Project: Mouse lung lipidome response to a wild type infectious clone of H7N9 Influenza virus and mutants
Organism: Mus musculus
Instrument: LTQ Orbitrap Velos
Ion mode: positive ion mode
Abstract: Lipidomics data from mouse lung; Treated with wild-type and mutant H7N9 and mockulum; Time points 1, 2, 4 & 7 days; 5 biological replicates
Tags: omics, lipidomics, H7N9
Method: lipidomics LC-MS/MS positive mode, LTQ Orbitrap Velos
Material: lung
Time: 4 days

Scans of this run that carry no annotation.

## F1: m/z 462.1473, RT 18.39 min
{"peak_mz": [308.3132, 399.2625, 417.2521, 444.3236, 445.0819], "intensity": [124, 63, 82, 564, 1000]}

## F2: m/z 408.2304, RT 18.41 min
{"peak_mz": [250.9560, 345.2587, 363.2095, 390.2133], "intensity": [283, 55, 1000, 118]}

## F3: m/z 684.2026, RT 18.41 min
{"peak_mz": [149.0450, 167.0557, 184.0742, 221.0844, 223.0633, 225.0431, 239.0950, 281.0509, 285.0103, 299.0618, 341.0183, 355.0702, 359.0291, 400.9842, 418.9921, 429.0888], "intensity": [276, 67, 46, 323, 41, 258, 157, 111, 194, 135, 560, 605, 1000, 85, 59, 318]}

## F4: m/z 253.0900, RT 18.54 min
{"peak_mz": [169.0524, 189.2274, 193.0475, 195.0571, 207.2416, 211.0107, 217.1609, 235.1151, 235.9294], "intensity": [64, 45, 181, 269, 120, 465, 132, 1000, 98]}

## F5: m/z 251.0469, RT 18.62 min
{"peak_mz": [95.9304, 117.0313, 123.0564, 137.0491, 141.0921, 152.9809, 163.0254, 175.0421, 177.1618, 191.1311, 193.1497, 203.9708, 205.1549, 209.1114, 215.1264, 223.1592, 233.1544], "intensity": [84, 108, 136, 54, 113, 79, 48, 299, 65, 186, 96, 64, 58, 131, 140, 46, 1000]}

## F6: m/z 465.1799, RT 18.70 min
{"peak_mz": [113.0138, 195.0587, 213.0334, 258.9575, 307.1657, 331.1409, 377.1254, 387.1830, 391.3416, 402.2623, 405.3066, 407.0444, 408.2191, 409.0840, 419.3791, 420.2640, 429.2463, 433.1296, 434.4203, 446.3948, 447.3361, 448.1883], "intensity": [147, 52, 111, 567, 61, 55, 123, 709, 44, 83, 157, 55, 47, 1000, 333, 543, 71, 849, 46, 235, 604, 464]}

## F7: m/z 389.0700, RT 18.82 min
{"peak_mz": [107.1259, 121.0640, 149.0379, 161.0646, 175.1444, 203.1478, 215.1970, 216.9829, 255.0222, 315.2986, 325.2506, 326.2481, 329.2794, 330.2538, 333.2475, 343.2274, 344.1889, 347.1927, 353.2503, 360.3107, 371.1514, 372.2328], "intensity": [77, 90, 105, 119, 100, 98, 83, 117, 130, 76, 89, 329, 163, 569, 91, 208, 1000, 151, 145, 79, 991, 217]}

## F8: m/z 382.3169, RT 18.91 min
{"peak_mz": [103.0627, 175.0800, 221.1257, 223.1234, 308.2745, 319.3304, 322.2099, 337.3059, 338.2774, 340.2204, 341.2464, 346.1906, 347.0473, 364.2748, 365.2862], "intensity": [911, 571, 74, 54, 44, 48, 82, 313, 79, 56, 58, 171, 50, 1000, 206]}

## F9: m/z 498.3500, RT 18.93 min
{"peak_mz": [104.0795, 184.0311, 184.9906, 185.9964, 417.3554, 435.3447, 437.2630, 443.1881, 453.4056, 480.3718, 481.3448], "intensity": [59, 146, 83, 68, 51, 175, 159, 52, 188, 1000, 150]}

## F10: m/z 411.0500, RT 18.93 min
{"peak_mz": [217.0180, 327.0789, 350.3063], "intensity": [1000, 72, 52]}

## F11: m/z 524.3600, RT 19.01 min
{"peak_mz": [184.0068, 184.9968, 186.0178, 339.2367, 479.2280, 505.4058, 506.3628], "intensity": [323, 117, 48, 55, 47, 921, 1000]}

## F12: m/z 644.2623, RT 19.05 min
{"peak_mz": [225.9142, 305.8813, 504.3956, 585.4417, 599.6210, 600.4421, 608.3467, 626.2927, 627.3363], "intensity": [165, 53, 154, 76, 42, 417, 59, 1000, 211]}

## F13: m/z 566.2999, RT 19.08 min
{"peak_mz": [313.2301, 356.2894, 364.2329, 372.0797, 425.3628, 450.4317, 463.2597, 465.2665, 467.1588, 468.3201, 485.2584, 503.4129, 506.0857, 507.3382, 508.3444, 510.3018, 521.3835, 524.2908, 536.5247, 548.3733, 549.4220, 557.7819], "intensity": [75, 61, 58, 98, 212, 63, 330, 175, 100, 122, 109, 249, 190, 137, 155, 58, 606, 69, 73, 1000, 251, 111]}

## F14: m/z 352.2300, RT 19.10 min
{"peak_mz": [97.1055, 101.0418, 111.1156, 113.0743, 115.0842, 123.1115, 131.1366, 139.1336, 179.1383, 222.1972, 255.2344, 270.2518, 278.2043, 289.2449, 292.2934, 293.2310, 307.2736, 311.2228, 320.3037, 334.2491, 335.2805, 336.0861], "intensity": [171, 122, 58, 176, 46, 98, 84, 47, 79, 50, 136, 49, 127, 760, 130, 99, 141, 313, 55, 1000, 868, 61]}

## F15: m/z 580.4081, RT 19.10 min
{"peak_mz": [184.0732, 439.3053], "intensity": [1000, 109]}

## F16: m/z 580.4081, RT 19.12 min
{"peak_mz": [184.0235, 352.1524, 439.2864, 450.3177, 466.2438, 475.1580, 482.4656, 483.3782, 517.3494, 520.3397, 521.3746, 522.5059, 524.3586, 534.4623, 535.3661, 536.4969, 537.3262, 545.5754, 550.2004, 562.4021, 563.5135], "intensity": [779, 42, 1000, 41, 79, 70, 107, 49, 93, 94, 70, 145, 51, 44, 574, 81, 63, 41, 71, 584, 92]}

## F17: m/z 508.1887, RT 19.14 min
{"peak_mz": [97.0645, 104.1072, 121.1019, 149.0447, 184.0732, 223.0634, 265.2542, 281.0508, 285.0083, 297.0843, 299.0625, 355.0696, 367.2846], "intensity": [49, 91, 46, 58, 116, 359, 59, 207, 50, 74, 224, 199, 1000]}

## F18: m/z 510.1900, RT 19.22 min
{"peak_mz": [104.1072, 116.9683, 184.0733, 223.0636, 225.0594, 255.2317, 281.0510, 283.0490, 299.0620, 300.0627, 301.0585, 357.0675], "intensity": [155, 77, 1000, 114, 69, 110, 52, 71, 66, 42, 124, 61]}

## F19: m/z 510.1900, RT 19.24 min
{"peak_mz": [148.9726, 166.9825, 223.0309, 225.0079, 297.0521, 299.0483, 371.1135, 372.1112, 373.0992, 446.2436, 447.1308, 463.9402, 465.0696, 492.4437], "intensity": [63, 43, 65, 67, 54, 110, 47, 59, 318, 42, 651, 130, 1000, 43]}

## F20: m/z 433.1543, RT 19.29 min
{"peak_mz": [215.0421, 222.9772, 244.9396, 271.1586, 279.0335, 320.9755, 322.9633, 335.1457, 377.0693], "intensity": [78, 64, 81, 120, 273, 268, 47, 978, 1000]}

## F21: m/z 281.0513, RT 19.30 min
{"peak_mz": [104.9611, 181.0696, 211.1996, 221.1665, 235.2533, 237.1341, 245.2808, 246.3111, 253.1571, 263.1769, 264.2188, 265.0738], "intensity": [52, 51, 42, 70, 69, 45, 282, 105, 44, 1000, 284, 63]}

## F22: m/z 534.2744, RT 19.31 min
{"peak_mz": [433.2003, 433.9135, 478.2518, 489.1198], "intensity": [1000, 44, 245, 131]}

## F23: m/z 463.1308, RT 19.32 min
{"peak_mz": [99.0452, 100.1127, 113.0963, 126.0825, 133.1439, 171.1381, 175.8663, 263.1569, 343.0987, 378.0687, 381.7489, 415.5113], "intensity": [90, 98, 238, 77, 105, 1000, 89, 96, 97, 94, 103, 100]}

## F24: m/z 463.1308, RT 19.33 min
{"peak_mz": [113.0726, 123.0665, 127.1158, 171.1566, 289.2799, 307.2032, 334.2676, 400.4119, 401.3344, 419.3252, 429.4865, 445.4785, 446.3643, 447.1623, 447.9388], "intensity": [222, 43, 55, 377, 46, 132, 67, 40, 86, 586, 42, 96, 390, 1000, 87]}

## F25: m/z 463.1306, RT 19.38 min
{"peak_mz": [148.9297, 167.0046, 196.0971, 297.1848, 370.9921, 403.4161, 404.0251, 407.3096, 417.3346, 427.0346, 444.3947, 445.1544, 446.1003], "intensity": [73, 76, 44, 68, 96, 80, 68, 131, 57, 44, 153, 642, 1000]}

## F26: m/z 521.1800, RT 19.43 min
{"peak_mz": [184.0182, 195.0334, 282.9607, 298.9362, 313.3406, 445.1440, 458.3276, 459.3170, 461.5065, 463.3298, 465.2418, 475.3119, 476.3722, 477.1822, 487.1131, 488.4024, 489.2899, 502.3612, 503.3629, 504.3202, 505.1434, 512.8462], "intensity": [142, 139, 155, 152, 107, 102, 151, 111, 175, 99, 439, 146, 382, 153, 156, 233, 125, 750, 1000, 220, 151, 230]}

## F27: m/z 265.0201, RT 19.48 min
{"peak_mz": [121.0859, 149.1257, 163.1167, 169.1391, 177.1333, 205.1320, 209.0646, 219.1732, 223.2061, 229.2242, 237.1992, 246.1445, 247.1976, 248.1231], "intensity": [49, 85, 40, 59, 118, 180, 92, 49, 52, 162, 66, 43, 1000, 80]}

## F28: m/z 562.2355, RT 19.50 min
{"peak_mz": [313.1703, 364.3600, 375.9081, 390.3581, 421.3346, 433.2504, 445.0761, 463.0624, 472.3370, 475.3532, 499.3262, 502.2012, 503.2920, 504.4050, 506.2172, 516.5256, 517.4449, 526.2618, 543.4424, 544.4523, 545.2626, 553.8644], "intensity": [154, 148, 118, 255, 216, 292, 371, 396, 129, 313, 190, 558, 773, 288, 232, 123, 304, 153, 319, 1000, 412, 120]}

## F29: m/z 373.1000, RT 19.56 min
{"peak_mz": [149.0443, 268.9956, 283.0490, 283.2635, 285.0097, 286.0099, 287.0068, 301.0569, 357.0678], "intensity": [48, 149, 42, 84, 267, 170, 1000, 60, 722]}

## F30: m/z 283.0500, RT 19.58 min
{"peak_mz": [95.0859, 104.9924, 109.1015, 117.8936, 123.1168, 231.9948, 252.2708, 264.2691, 265.2714, 266.0202, 267.0155, 271.7793, 283.0487], "intensity": [10, 7, 8, 5, 5, 5, 16, 18, 6, 6, 18, 5, 1000]}

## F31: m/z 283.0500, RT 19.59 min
{"peak_mz": [151.1572, 177.1554, 185.1823, 209.1427, 219.2037, 223.1800, 227.2572, 237.2850, 241.2577, 247.2861, 264.2889, 265.1973, 266.1126, 267.0440], "intensity": [49, 108, 46, 68, 43, 76, 47, 65, 57, 200, 139, 1000, 83, 125]}

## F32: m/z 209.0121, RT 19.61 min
{"peak_mz": [98.9659, 109.1120, 125.1347, 127.0402, 149.1481, 151.1798, 152.9671, 163.1904, 165.1971, 167.0479, 181.1007, 191.1434, 193.0132], "intensity": [41, 81, 58, 62, 160, 118, 121, 109, 58, 193, 61, 1000, 484]}

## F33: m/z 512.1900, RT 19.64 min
{"peak_mz": [151.0579, 184.0546, 224.9795, 299.1084, 301.0509, 373.0890, 374.0620, 375.0636, 448.1333, 449.1285, 455.2701, 456.1357, 465.4497, 466.4009, 467.1297, 493.3128, 494.3985, 495.4134], "intensity": [42, 58, 65, 83, 51, 116, 84, 231, 54, 765, 139, 349, 50, 274, 1000, 117, 106, 116]}

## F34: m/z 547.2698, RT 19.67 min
{"peak_mz": [184.0398, 208.0201, 293.1331, 315.2033, 417.4124, 433.2125, 434.2759, 441.2158, 442.3063, 459.3270, 460.2945, 484.2672, 487.2717, 488.4819, 491.2629, 502.3707, 503.3947, 504.8811, 511.3528, 528.4277, 529.4033, 530.4717], "intensity": [67, 48, 54, 60, 49, 100, 85, 60, 151, 113, 60, 99, 147, 50, 446, 81, 53, 47, 61, 325, 1000, 261]}

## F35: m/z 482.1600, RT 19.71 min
{"peak_mz": [283.2467, 339.3449, 341.2894, 419.3829, 437.3122, 464.3445, 465.4139], "intensity": [135, 58, 176, 94, 245, 991, 1000]}

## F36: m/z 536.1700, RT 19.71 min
{"peak_mz": [149.0450, 167.0555, 221.0843, 223.0637, 239.0953, 281.0514, 299.0620, 326.9659, 341.0188, 344.9765, 359.0289, 415.0367, 434.1571, 435.1606], "intensity": [579, 150, 109, 108, 57, 756, 1000, 50, 85, 250, 149, 409, 60, 144]}

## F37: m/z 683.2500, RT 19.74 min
{"peak_mz": [194.9777, 429.0552, 498.4254, 620.3101, 627.2667, 638.5230, 664.7137, 665.5723], "intensity": [1000, 66, 44, 75, 99, 48, 52, 124]}

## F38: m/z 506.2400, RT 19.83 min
{"peak_mz": [100.1124, 123.0805, 155.0105, 265.2531, 365.3052, 451.0866], "intensity": [79, 52, 164, 98, 1000, 44]}

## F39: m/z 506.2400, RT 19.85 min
{"peak_mz": [265.1799, 365.3004, 366.0670, 385.2101, 419.2968, 443.3342, 446.2568, 461.3154, 488.3719, 489.3411, 490.1066], "intensity": [66, 1000, 42, 98, 292, 42, 75, 196, 266, 373, 45]}

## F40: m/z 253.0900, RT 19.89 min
{"peak_mz": [136.9823, 147.0511, 151.1329, 169.1013, 179.1209, 193.0466, 194.9766, 207.1936, 210.9213, 217.2284, 235.2432, 236.0161], "intensity": [43, 40, 46, 44, 50, 64, 344, 95, 533, 165, 1000, 57]}

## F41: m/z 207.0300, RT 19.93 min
{"peak_mz": [99.1281, 119.1348, 121.0758, 125.0245, 135.0709, 145.1021, 161.1461, 165.0744, 165.9979, 179.1515, 188.1389, 189.1633, 191.0299, 193.0280, 193.9435, 194.9659, 203.9653], "intensity": [89, 52, 102, 90, 61, 46, 264, 176, 159, 154, 100, 1000, 49, 620, 208, 143, 374]}

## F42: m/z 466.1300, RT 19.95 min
{"peak_mz": [239.0932, 258.9859, 307.2068, 387.3040, 388.3219, 408.1750, 410.1696, 421.2901, 434.1192, 447.4050, 448.3045, 449.3503], "intensity": [87, 48, 53, 43, 67, 56, 87, 1000, 112, 71, 285, 322]}

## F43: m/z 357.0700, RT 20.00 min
{"peak_mz": [266.9986, 268.9961, 270.9755, 285.0099, 286.0102, 287.0069, 357.0680], "intensity": [50, 151, 56, 272, 223, 1000, 307]}

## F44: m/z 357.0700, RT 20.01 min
{"peak_mz": [114.9816, 132.9552, 245.1981, 266.9770, 267.9893, 268.9447, 287.0345, 296.2494, 297.1013, 339.1873, 340.3742, 341.1111], "intensity": [70, 51, 198, 239, 167, 1000, 90, 84, 57, 131, 50, 73]}

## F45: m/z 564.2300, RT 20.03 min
{"peak_mz": [184.0371, 297.9007, 313.2080, 364.2881, 423.3346, 424.1565, 443.1992, 447.3026, 451.2496, 463.2954, 465.2583, 490.2461, 501.3285, 504.4674, 505.5708, 508.2452, 519.3447, 528.2872, 532.4270, 545.5961, 546.5152, 547.4322], "intensity": [1000, 53, 55, 382, 381, 56, 50, 48, 73, 103, 105, 64, 49, 55, 54, 47, 226, 60, 50, 143, 453, 193]}

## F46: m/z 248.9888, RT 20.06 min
{"peak_mz": [95.0298, 119.1251, 127.0928, 133.9641, 137.0620, 161.1195, 164.1830, 173.1425, 175.1061, 176.1320, 177.1470, 181.0110, 182.0415, 189.0419, 190.1222, 191.1266, 193.2303, 207.0226, 208.0381, 221.1361, 231.0736, 232.0854], "intensity": [57, 61, 59, 68, 75, 129, 73, 186, 115, 232, 141, 66, 66, 222, 92, 332, 187, 149, 666, 217, 1000, 193]}

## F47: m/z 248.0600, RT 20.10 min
{"peak_mz": [59.0368, 164.1278, 177.2079, 190.7723, 202.9878, 205.9621, 206.9568, 207.8947, 209.0564, 219.1313, 220.1159, 225.0854, 230.1117, 231.0557], "intensity": [44, 67, 58, 67, 142, 82, 1000, 170, 68, 51, 60, 131, 310, 150]}

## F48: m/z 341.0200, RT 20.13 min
{"peak_mz": [95.0526, 193.2373, 211.1234, 249.2619, 267.0420, 275.3333, 281.2019, 282.2137, 283.1026, 285.2095, 287.2180, 295.2683, 296.1714, 299.1454, 305.2198, 311.0197, 322.2508, 323.2526, 324.2091, 325.0515, 325.9920], "intensity": [52, 41, 80, 60, 104, 72, 1000, 160, 60, 130, 55, 100, 111, 188, 142, 43, 124, 784, 100, 443, 244]}

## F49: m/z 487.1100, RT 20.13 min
{"peak_mz": [117.0547, 217.0987, 235.1094, 281.0704, 487.1106], "intensity": [43, 401, 1000, 635, 713]}

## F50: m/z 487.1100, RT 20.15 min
{"peak_mz": [217.1074, 235.1029, 281.0002, 343.2276, 344.1518, 431.1826, 441.3581, 442.3472, 469.2973, 470.3612], "intensity": [46, 484, 1000, 82, 79, 209, 43, 58, 77, 88]}

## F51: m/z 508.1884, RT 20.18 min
{"peak_mz": [148.9319, 166.9180, 223.0002, 297.0054, 371.0677, 445.0847, 462.9731], "intensity": [94, 80, 134, 183, 378, 618, 1000]}

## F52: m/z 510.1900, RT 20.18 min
{"peak_mz": [104.1071, 184.0733, 281.0500, 437.5308, 492.3452], "intensity": [636, 1000, 51, 40, 121]}

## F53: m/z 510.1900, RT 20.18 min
{"peak_mz": [148.9825, 166.9835, 184.0672, 223.0861, 225.0680, 297.0384, 299.0904, 371.0822, 372.1638, 373.1327, 447.1261, 463.9438, 465.0436, 492.3663], "intensity": [66, 44, 75, 71, 54, 48, 123, 40, 55, 273, 617, 106, 1000, 251]}

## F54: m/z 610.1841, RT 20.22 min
{"peak_mz": [149.0450, 167.0557, 184.0732, 221.0844, 225.0430, 239.0948, 266.9993, 281.0511, 285.0099, 299.0620, 326.9657, 344.9766, 355.0701, 400.9849, 415.0375, 418.9954], "intensity": [457, 94, 69, 536, 57, 281, 161, 341, 1000, 447, 41, 179, 991, 263, 72, 151]}

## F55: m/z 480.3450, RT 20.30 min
{"peak_mz": [104.0737, 180.9230, 183.9974, 240.0199, 272.9798, 273.9929, 339.2985, 417.4016, 419.3160, 435.3828, 462.3009, 480.3388], "intensity": [175, 106, 42, 182, 114, 63, 275, 67, 34, 108, 771, 1000]}

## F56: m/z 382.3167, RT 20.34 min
{"peak_mz": [103.0273, 175.0108, 261.9707, 300.3175, 319.2755, 322.1758, 323.9946, 336.2370, 337.2655, 346.2551, 347.3397, 364.3723, 365.2159], "intensity": [1000, 565, 67, 41, 105, 99, 64, 80, 274, 126, 53, 734, 131]}

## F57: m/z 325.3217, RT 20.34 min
{"peak_mz": [95.0857, 97.0648, 109.1015, 123.1169, 125.1329, 128.1450, 135.1174, 151.1487, 267.8021, 269.1711, 289.2866, 290.1448, 307.1689, 309.9628, 315.0045], "intensity": [659, 366, 1000, 661, 272, 314, 571, 395, 268, 470, 367, 335, 449, 687, 267]}

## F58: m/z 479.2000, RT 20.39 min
{"peak_mz": [117.0102, 127.0156, 147.0207, 165.0313, 179.0469, 195.0418, 209.0572, 227.0683, 243.0185, 273.0291, 323.1776, 353.1881, 419.2560, 423.1331, 479.1956], "intensity": [326, 315, 265, 69, 226, 81, 167, 98, 197, 1000, 93, 149, 44, 45, 336]}

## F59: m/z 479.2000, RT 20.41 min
{"peak_mz": [127.0523, 146.9648, 195.0149, 272.9652, 423.2321, 434.3368, 461.3154], "intensity": [56, 49, 41, 1000, 55, 127, 67]}

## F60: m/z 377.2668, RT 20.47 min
{"peak_mz": [89.0668, 133.0517, 195.1226, 247.1986, 251.0305, 260.9533, 265.1353, 279.2689, 289.1864, 293.2819, 303.2899, 314.2582, 317.2362, 319.2861, 320.3221, 321.0471, 322.2523, 332.2231, 333.1961, 341.2816, 359.2081, 360.2247], "intensity": [66, 53, 416, 105, 154, 58, 71, 70, 48, 60, 54, 73, 256, 58, 56, 749, 109, 88, 55, 103, 1000, 105]}
